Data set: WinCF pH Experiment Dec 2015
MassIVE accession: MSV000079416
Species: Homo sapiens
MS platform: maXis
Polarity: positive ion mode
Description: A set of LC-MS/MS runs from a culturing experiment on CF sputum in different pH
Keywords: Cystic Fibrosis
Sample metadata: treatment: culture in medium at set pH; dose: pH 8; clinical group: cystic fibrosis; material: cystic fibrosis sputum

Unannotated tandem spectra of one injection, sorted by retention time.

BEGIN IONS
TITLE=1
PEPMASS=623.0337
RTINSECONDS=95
182.9735 31
205.0474 30
316.9518 22
433.0930 27
448.9613 24
462.8370 23
464.7722 24
468.8871 20
477.9973 21
517.1096 25
540.0021 23
541.0140 27
558.0421 27
623.0338 100
END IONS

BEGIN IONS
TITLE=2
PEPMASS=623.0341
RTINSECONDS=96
100.0746 27
147.0482 21
173.0467 24
181.0826 28
222.8867 22
336.9392 24
341.0129 24
342.1740 20
347.1417 25
359.0241 22
398.9344 32
428.8751 25
540.0094 36
623.0290 100
END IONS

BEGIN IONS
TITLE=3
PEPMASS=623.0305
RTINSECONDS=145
256.0420 44
328.9803 41
359.2499 35
375.9396 45
378.0510 34
423.0528 37
448.3842 45
450.0148 38
457.9866 43
467.0247 39
476.0036 36
477.9940 49
510.8536 36
623.0291 100
END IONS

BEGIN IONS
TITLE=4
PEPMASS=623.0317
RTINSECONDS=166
217.0639 25
291.9409 24
327.2021 18
340.9767 20
411.9804 25
423.9168 29
430.8005 19
436.7711 21
455.9901 23
477.9887 20
497.0159 25
510.0281 25
512.0325 22
623.0345 100
END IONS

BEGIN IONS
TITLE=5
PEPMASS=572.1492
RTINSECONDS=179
126.0524 17
130.1064 15
136.0598 14
146.1651 14
152.0546 100
153.0928 14
167.0768 15
173.0928 16
179.0688 13
187.1004 25
197.0234 13
225.0859 16
373.2049 14
469.7364 17
END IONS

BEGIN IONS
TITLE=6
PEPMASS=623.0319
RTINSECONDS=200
127.0406 48
147.0772 51
163.0818 65
187.1083 54
253.0513 62
306.0508 70
330.8619 50
417.1693 57
420.8969 45
441.1357 55
445.1826 45
540.0084 48
547.0700 49
623.0265 100
END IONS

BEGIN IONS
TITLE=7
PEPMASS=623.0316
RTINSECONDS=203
116.0673 37
123.0506 44
187.1084 41
333.2422 44
335.8894 40
356.0473 41
388.1841 39
415.9726 36
454.9274 39
456.0409 49
456.9201 45
485.0599 37
540.0014 100
623.0300 41
END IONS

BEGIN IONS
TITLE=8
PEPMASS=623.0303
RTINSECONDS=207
171.0649 54
226.8546 41
274.9335 62
286.1375 44
305.0499 40
331.9482 41
342.9762 45
416.8891 37
481.9646 42
506.9747 44
528.8435 37
540.0121 47
558.0112 54
623.0311 100
END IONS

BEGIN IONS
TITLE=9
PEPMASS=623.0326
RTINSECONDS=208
129.0653 49
136.0756 49
152.0612 61
269.0388 63
386.9081 49
389.8818 50
393.9907 73
397.1340 59
412.2425 55
430.9529 54
431.9315 51
539.2540 50
539.9917 53
623.0300 100
END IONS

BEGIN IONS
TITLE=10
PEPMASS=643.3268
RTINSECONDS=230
168.0647 10
171.1107 10
216.1449 12
226.1187 11
229.1510 100
230.1526 30
245.0680 12
286.1359 28
387.1889 37
391.7012 11
415.1764 18
416.1845 13
512.2266 11
643.3297 20
END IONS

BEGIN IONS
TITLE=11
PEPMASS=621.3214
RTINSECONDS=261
136.0708 82
227.1721 56
240.1324 62
244.0534 53
259.1499 58
313.1764 56
320.1164 86
373.9766 53
374.9961 72
401.0337 55
405.2112 100
433.2029 59
501.2924 59
615.3017 54
END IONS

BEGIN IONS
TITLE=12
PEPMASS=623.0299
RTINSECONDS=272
110.0751 36
120.0808 32
152.0564 28
258.1496 25
262.1642 25
320.1167 30
359.0775 25
449.0043 29
469.1161 25
482.0440 26
534.7354 26
561.3495 31
609.2474 27
623.0260 100
END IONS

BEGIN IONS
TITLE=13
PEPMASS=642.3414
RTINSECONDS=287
95.0601 15
181.0614 13
199.1805 13
203.1001 13
211.1155 13
216.1363 13
226.1158 15
268.1624 12
300.1554 100
302.1624 20
425.0389 14
543.6071 16
556.9818 13
612.2389 13
END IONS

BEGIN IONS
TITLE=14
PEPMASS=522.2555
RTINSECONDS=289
104.0487 13
129.1058 13
227.0956 13
239.2386 17
241.1612 14
274.0506 14
281.1620 14
302.1460 100
303.1486 15
304.1593 15
322.1436 16
389.1986 18
417.1933 20
442.4850 15
END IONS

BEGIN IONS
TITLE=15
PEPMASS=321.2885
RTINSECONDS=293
108.0138 11
109.1054 12
129.0631 11
146.0594 10
165.0018 16
175.1165 12
217.1581 22
219.0278 13
225.0829 13
233.1866 100
234.1884 22
256.1730 11
277.1436 11
280.0869 13
END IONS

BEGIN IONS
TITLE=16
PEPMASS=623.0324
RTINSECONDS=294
114.0884 61
120.0808 65
129.1038 64
156.1033 73
245.0797 62
267.0796 69
270.1881 100
333.1260 67
376.8546 66
454.0226 63
457.9281 79
517.3140 65
540.0076 87
623.0300 71
END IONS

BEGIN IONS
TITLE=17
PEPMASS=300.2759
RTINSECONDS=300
119.0830 10
140.1419 100
141.1480 16
171.1276 14
188.1269 11
209.1508 11
227.1904 13
235.1636 12
236.1679 16
246.0704 11
255.1400 11
262.1802 11
263.7333 22
264.7360 12
END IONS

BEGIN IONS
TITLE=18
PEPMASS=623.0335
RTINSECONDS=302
129.1016 46
264.1346 33
302.1546 35
323.1907 32
330.1758 33
372.1917 41
389.3525 33
415.9805 45
462.9448 37
501.1913 40
540.0016 58
551.8146 36
591.7491 37
623.0323 100
END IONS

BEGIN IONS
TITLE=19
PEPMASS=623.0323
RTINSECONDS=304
129.1028 48
155.1137 51
180.9010 44
184.0698 46
201.0902 43
249.1642 44
287.1947 46
306.1415 45
337.2097 48
347.0125 43
430.1282 49
436.8999 44
468.0443 49
623.0329 100
END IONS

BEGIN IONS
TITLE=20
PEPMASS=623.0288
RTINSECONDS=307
147.0724 74
204.0836 100
262.1219 83
286.1476 79
308.0084 84
313.0038 73
341.1415 90
412.2826 75
456.1508 77
485.0989 75
506.1334 77
528.8526 81
543.1339 96
623.0318 97
END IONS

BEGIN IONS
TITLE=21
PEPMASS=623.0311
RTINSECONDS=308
109.0656 51
127.0808 42
179.0524 50
229.1237 59
300.9110 61
361.1363 50
375.1112 48
437.1972 46
475.7606 54
502.1781 46
518.9643 43
579.3268 43
616.9000 45
623.0300 100
END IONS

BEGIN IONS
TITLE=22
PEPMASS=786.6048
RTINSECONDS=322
103.9191 10
135.1172 8
136.0755 8
181.0532 9
183.9510 10
184.0708 100
186.0791 9
249.1576 10
264.2634 9
265.1335 8
267.1540 9
486.8914 10
745.4262 9
786.6007 9
END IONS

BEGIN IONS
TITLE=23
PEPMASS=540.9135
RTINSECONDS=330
152.9983 21
202.9495 14
203.9588 9
210.0672 18
352.9445 100
353.9458 32
354.9431 67
355.9487 20
379.0300 49
380.0345 16
381.0288 49
381.0806 9
538.9153 12
540.9131 37
END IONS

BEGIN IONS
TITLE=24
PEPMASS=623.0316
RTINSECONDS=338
197.1321 62
244.2090 47
261.1736 50
286.0235 62
302.3065 57
337.2682 47
380.2001 50
437.1875 79
457.9875 51
462.3471 52
476.2388 51
531.9529 59
539.9979 91
623.0303 100
END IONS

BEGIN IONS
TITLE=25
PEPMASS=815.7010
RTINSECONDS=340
124.9988 8
133.0799 8
160.0396 8
184.0706 100
185.0690 8
193.0862 10
239.0975 8
311.1462 8
390.8245 8
593.2631 8
599.1901 11
703.1117 10
730.8009 9
770.6253 9
END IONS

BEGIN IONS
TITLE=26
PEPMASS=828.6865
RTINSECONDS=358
125.0011 8
169.1025 10
184.0706 100
239.2359 8
247.0130 10
264.0924 8
264.2645 32
265.2590 8
282.2870 9
631.6410 9
648.6237 8
665.1162 8
780.9468 8
811.6747 9
END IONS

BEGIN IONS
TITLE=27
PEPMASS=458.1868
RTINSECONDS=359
95.0815 13
163.1465 13
243.1384 16
260.0856 15
264.2625 15
303.1505 16
303.2180 12
319.1903 84
320.1968 41
327.2381 14
337.2025 100
338.2068 25
355.2130 33
388.9641 13
END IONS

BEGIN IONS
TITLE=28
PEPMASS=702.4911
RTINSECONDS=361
159.1354 9
164.9249 9
184.0712 89
185.0786 11
186.0817 10
288.1721 10
288.2865 100
289.2890 17
303.2289 10
326.2530 10
343.0645 9
417.1529 10
437.1792 13
631.3577 9
END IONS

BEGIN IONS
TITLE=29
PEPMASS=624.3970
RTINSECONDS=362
213.1625 14
245.2631 16
264.2639 27
268.9768 14
282.2769 57
283.3069 16
297.0992 14
325.0657 15
338.1118 20
428.7190 14
437.1781 14
463.1239 18
477.9840 16
622.0287 100
END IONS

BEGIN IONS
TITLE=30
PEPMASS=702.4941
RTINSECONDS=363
103.9657 8
142.9312 8
149.1313 8
175.1163 8
184.0701 100
286.2688 13
287.2807 9
288.2868 45
290.2888 8
362.1954 8
401.0977 10
438.1977 9
444.1682 9
585.2426 10
END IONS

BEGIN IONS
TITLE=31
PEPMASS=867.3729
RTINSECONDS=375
437.1891 4
438.2099 4
453.1658 100
453.9971 5
454.1687 26
455.1680 14
456.1642 4
609.1490 4
END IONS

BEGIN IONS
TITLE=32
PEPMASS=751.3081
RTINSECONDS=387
117.0181 13
164.9277 13
173.1332 14
184.0729 17
186.0712 13
317.8909 12
337.1024 49
361.7910 12
368.0686 12
371.2027 11
437.1934 100
437.2782 10
438.1919 39
457.1158 15
END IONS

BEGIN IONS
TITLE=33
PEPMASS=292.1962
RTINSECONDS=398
97.9916 6
133.0616 6
136.9341 5
159.0801 7
159.1155 7
161.0947 6
168.0895 6
177.0915 10
232.2644 6
233.1515 26
234.1588 6
249.1841 100
250.1862 32
254.1215 5
END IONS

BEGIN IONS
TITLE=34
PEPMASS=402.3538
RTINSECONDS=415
127.0764 10
149.1262 10
172.1299 11
184.0686 15
190.0483 10
264.2617 15
272.2599 11
283.2601 100
284.2660 22
300.3080 10
321.2130 10
324.3167 11
329.1030 9
339.2137 14
END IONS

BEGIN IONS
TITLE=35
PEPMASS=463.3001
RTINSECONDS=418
117.0524 15
124.9965 23
142.0627 15
150.0382 14
165.0716 15
166.0759 30
167.0920 15
182.0900 17
183.0086 18
183.1000 15
215.1000 16
339.2021 15
461.4056 15
463.3029 100
END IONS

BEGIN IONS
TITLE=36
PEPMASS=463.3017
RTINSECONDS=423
101.0575 11
129.1364 12
133.1006 14
184.0691 13
252.1479 23
274.7229 13
292.2959 31
293.2910 12
317.1929 18
364.8300 12
365.1828 12
377.1902 18
393.4032 11
463.2990 100
END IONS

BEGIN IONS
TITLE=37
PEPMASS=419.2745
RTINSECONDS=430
104.0714 14
105.0430 16
109.1055 15
111.1163 27
137.0376 15
155.0115 26
184.0708 34
200.0993 14
210.9668 19
283.2635 16
339.2255 23
362.7601 19
395.1919 23
419.2768 100
END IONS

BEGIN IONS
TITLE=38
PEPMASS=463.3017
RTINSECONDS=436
111.0429 3
123.0947 3
133.0708 4
156.0726 4
162.9424 4
184.0725 6
185.1692 3
199.0908 4
253.1464 5
264.2662 4
270.1324 3
294.3122 12
312.3271 5
463.3020 100
END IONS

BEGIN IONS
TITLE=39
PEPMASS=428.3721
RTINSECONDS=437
309.2774 100
310.2785 31
311.2925 21
428.3692 5
END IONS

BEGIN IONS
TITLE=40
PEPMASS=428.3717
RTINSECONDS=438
309.2758 100
310.2800 31
311.2895 19
312.2953 7
428.3717 6
END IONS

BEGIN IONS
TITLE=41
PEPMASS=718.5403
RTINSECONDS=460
121.1002 5
184.0710 100
185.0761 7
239.2347 10
240.2270 5
264.2672 5
389.1718 4
395.8832 5
407.2286 5
482.3667 5
576.5336 6
577.5190 17
578.5185 7
579.5214 5
END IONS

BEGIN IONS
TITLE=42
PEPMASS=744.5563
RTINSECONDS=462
133.0845 5
168.0661 7
184.0709 100
204.0844 8
310.3036 5
343.2287 5
462.7689 6
596.9391 5
603.5378 20
604.5370 10
604.6124 6
605.5461 27
606.5554 14
742.5323 7
END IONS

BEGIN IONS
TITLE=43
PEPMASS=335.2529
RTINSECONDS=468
100.0527 10
110.1000 12
134.0701 13
135.1149 11
145.9655 11
165.1115 11
183.0597 10
184.0751 14
195.0869 14
197.0901 11
224.1272 100
225.1263 28
277.2161 10
319.1856 13
END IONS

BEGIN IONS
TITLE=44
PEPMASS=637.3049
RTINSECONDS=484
175.1270 15
184.0702 100
189.1590 19
286.3048 15
365.2403 16
393.0936 26
394.0897 17
525.1827 18
526.2051 15
575.3493 25
581.2387 90
582.2318 16
583.2634 14
635.3765 17
END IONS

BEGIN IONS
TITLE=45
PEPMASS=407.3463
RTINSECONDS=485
184.0715 100
185.0737 15
195.1214 15
211.2341 10
251.0569 12
264.2655 35
265.2708 21
288.7162 10
309.1893 10
313.2127 10
367.2148 9
405.2870 9
405.3815 12
407.3513 12
END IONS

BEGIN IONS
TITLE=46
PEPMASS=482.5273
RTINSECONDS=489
133.9529 17
161.0586 14
179.0741 13
193.1748 14
203.1251 13
213.0873 15
240.2302 13
254.2816 29
255.1114 13
258.2751 20
341.3041 38
464.5131 21
465.3491 19
482.5266 100
END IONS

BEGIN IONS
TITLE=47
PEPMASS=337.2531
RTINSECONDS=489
107.0491 10
109.0990 10
123.1242 12
130.0293 9
152.1055 14
163.1455 8
172.0833 9
178.0302 8
215.1148 9
224.1258 100
225.1252 15
296.1525 14
303.1645 9
337.2537 9
END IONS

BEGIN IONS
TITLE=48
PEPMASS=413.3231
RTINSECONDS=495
111.1122 11
115.0696 11
125.0613 23
133.1055 11
153.0524 100
166.0641 11
171.0606 14
189.0199 16
201.0934 12
333.2103 12
348.1993 15
358.3250 11
394.3706 17
413.3245 82
END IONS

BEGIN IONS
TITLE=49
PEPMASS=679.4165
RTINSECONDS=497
127.0563 12
184.0712 70
264.2645 21
286.3124 25
301.2839 14
313.3169 15
326.1812 13
478.3247 35
535.4748 17
536.5056 16
537.5387 23
581.2463 12
637.3081 15
679.4167 100
END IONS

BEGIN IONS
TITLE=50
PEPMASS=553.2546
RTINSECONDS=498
104.1036 8
131.0762 9
149.1409 8
155.0071 13
235.1026 9
239.2388 8
285.7677 9
286.3071 25
286.3461 9
323.2366 8
409.3609 9
410.3652 20
420.1891 12
553.2550 100
END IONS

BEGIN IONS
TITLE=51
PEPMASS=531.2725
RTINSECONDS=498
119.0837 100
120.0866 22
133.0626 26
135.0779 13
159.0778 9
177.0472 7
182.0524 8
195.0058 7
206.1906 7
210.1158 8
251.1587 8
263.1239 14
276.2536 7
325.3381 7
END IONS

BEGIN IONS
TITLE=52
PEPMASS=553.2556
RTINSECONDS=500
95.0853 12
98.9879 7
133.1052 7
149.1289 9
184.0677 15
270.2728 9
271.0218 9
277.2261 9
286.3071 18
409.3728 17
419.1781 10
551.3455 8
551.5106 11
553.2546 100
END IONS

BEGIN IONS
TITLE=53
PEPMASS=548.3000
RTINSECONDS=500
119.0853 100
120.0869 17
121.0980 10
129.0563 7
133.0645 13
171.1180 6
173.0965 9
186.0765 6
207.0995 6
252.2046 7
263.1227 23
301.2013 6
409.3636 12
489.3204 10
END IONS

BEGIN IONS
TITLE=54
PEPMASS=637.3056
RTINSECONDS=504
147.1136 4
184.0712 6
286.3039 5
337.0218 12
393.0840 22
469.1124 6
525.1804 28
526.1817 12
581.2427 100
582.2429 35
583.2501 5
637.3034 35
END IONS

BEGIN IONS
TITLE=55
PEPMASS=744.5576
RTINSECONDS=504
146.9772 5
184.0710 100
185.0750 6
306.2743 5
313.2693 5
341.3013 5
601.5359 6
602.5577 5
603.5330 20
604.5366 19
605.5475 40
606.5511 7
682.4682 6
683.4883 7
END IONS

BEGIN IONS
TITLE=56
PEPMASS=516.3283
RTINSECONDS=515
103.0778 21
109.0977 11
202.1215 17
230.1146 21
248.1268 58
266.1337 35
317.1756 18
344.1861 31
394.3515 12
404.2030 37
456.3054 22
457.3076 14
514.3708 12
516.3267 100
END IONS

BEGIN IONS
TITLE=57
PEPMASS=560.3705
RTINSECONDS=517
97.1081 17
145.9970 21
170.9145 15
184.0797 16
195.0002 18
286.3122 14
301.2097 34
402.7682 15
423.3808 19
499.3122 38
500.3240 16
517.3247 100
518.3252 18
519.3357 19
END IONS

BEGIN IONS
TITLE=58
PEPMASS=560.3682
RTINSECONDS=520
104.1058 10
113.0630 10
120.9662 17
164.0100 24
166.1120 12
286.3094 11
301.2040 23
302.2190 16
396.3741 10
397.3630 23
423.3764 14
517.3228 100
518.3300 32
560.3666 14
END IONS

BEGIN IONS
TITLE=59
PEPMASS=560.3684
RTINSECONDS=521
118.0893 11
120.9655 9
153.1320 10
193.0118 9
258.1592 9
284.2838 9
286.3102 9
392.3929 9
397.3672 17
400.1551 11
423.3789 25
499.3125 9
517.3272 100
518.3243 23
END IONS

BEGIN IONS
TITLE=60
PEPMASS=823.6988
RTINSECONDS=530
165.0145 12
184.0715 100
185.0733 19
238.1241 10
254.0582 9
254.1279 13
282.2836 9
423.3453 51
424.3457 19
494.5752 13
511.5692 13
646.6100 10
763.4763 13
766.5785 11
END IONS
